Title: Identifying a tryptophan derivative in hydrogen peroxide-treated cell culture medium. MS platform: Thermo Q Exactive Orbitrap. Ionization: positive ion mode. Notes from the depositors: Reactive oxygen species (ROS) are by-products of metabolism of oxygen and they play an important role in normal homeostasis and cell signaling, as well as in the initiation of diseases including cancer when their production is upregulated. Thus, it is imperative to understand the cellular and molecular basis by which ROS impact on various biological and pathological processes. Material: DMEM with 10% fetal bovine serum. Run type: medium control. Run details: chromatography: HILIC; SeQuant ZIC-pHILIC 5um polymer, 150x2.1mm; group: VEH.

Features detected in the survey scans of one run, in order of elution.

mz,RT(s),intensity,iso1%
121.0875,617,2.5e5,-
198.0101,617,1.9e5,-
122.0845,617,1.6e5,-
186.1678,622,3.4e5,4
185.1175,622,3.3e4,-
181.9985,622,3.3e4,-
211.1436,623,1.5e5,12
183.0982,623,9.3e4,-
332.1457,623,7.6e4,-
174.0870,623,5.8e4,-
185.2096,623,3.5e4,-
342.0433,625,3.1e5,-
551.0600,627,3.3e5,-
339.0473,627,1.7e5,-
607.0578,627,7.7e4,-
445.0537,627,7.6e4,-
289.0399,627,5.8e4,-
392.0503,627,5.5e4,-
557.0514,627,4.8e4,46
552.5573,627,3.4e4,-
397.0433,627,3.1e4,-
180.1590,627,2.8e4,-
367.5458,627,2.7e4,-
343.0045,627,2.7e4,-
448.0496,628,2.6e5,-
393.0492,628,2.4e5,-
555.0542,628,2.3e5,-
395.0465,628,1.1e5,-
872.0733,628,9.8e4,-
450.0468,628,8.7e4,-
341.0443,628,7.2e4,-
365.5489,628,5.4e4,-
817.0730,628,4.2e4,-
603.0643,628,4.0e4,-
416.5547,628,3.3e4,-
554.5542,628,2.9e4,-
554.0557,629,3.6e5,-
285.0459,629,2.5e5,-
389.0552,629,1.1e5,-
874.0703,629,1.1e5,69
312.5461,629,9.1e4,-
605.0615,629,9.1e4,-
146.1172,629,7.4e4,-
819.0705,629,7.0e4,-
723.0500,629,6.9e4,-
313.5446,629,6.5e4,-
366.5474,629,6.1e4,-
90.0611,629,5.1e4,-
123.1169,629,5.0e4,-
553.5551,629,4.9e4,-
97.0288,629,4.5e4,-
388.0787,629,4.0e4,-
230.0459,629,3.7e4,-
363.5520,629,3.5e4,-
713.5635,629,2.7e4,-
444.0552,631,3.2e5,-
287.0429,631,2.5e5,-
391.0523,631,2.4e5,-
556.0526,631,1.6e5,-
550.0614,631,1.6e5,-
442.0579,631,1.4e5,-
88.0641,631,1.1e5,-
311.5473,631,1.0e5,-
419.5508,631,9.0e4,-
71.0377,631,8.6e4,-
302.0698,631,7.6e4,-
417.5536,631,7.2e4,-
871.0742,631,7.2e4,-
549.0630,631,5.8e4,-
232.0432,631,5.1e4,-
662.0585,631,5.0e4,-
105.0905,631,4.9e4,-
609.0553,631,4.6e4,-
823.0635,631,4.2e4,-
112.0759,631,3.3e4,-
721.0529,632,2.7e5,-
316.0550,632,2.4e5,-
499.0556,632,2.3e5,-
283.0489,632,2.0e5,-
501.0528,632,1.8e5,-
497.0581,632,1.8e5,-
418.5522,632,1.3e5,-
873.0728,632,1.1e5,-
503.0491,632,9.0e4,-
658.0653,632,8.3e4,-
660.0608,632,6.2e4,-
606.0601,632,6.1e4,-
194.0093,632,5.7e4,-
821.0673,632,4.8e4,-
158.9807,632,3.9e4,-
168.9604,632,3.0e4,-
174.1274,634,8.1e4,-
180.0863,634,5.6e4,-
198.0967,635,3.1e5,-
439.0632,635,1.9e5,-
156.9837,635,1.8e5,-
194.1283,635,1.5e5,-
224.2116,635,1.2e5,-
518.0373,635,1.2e5,-
318.0524,635,1.0e5,-
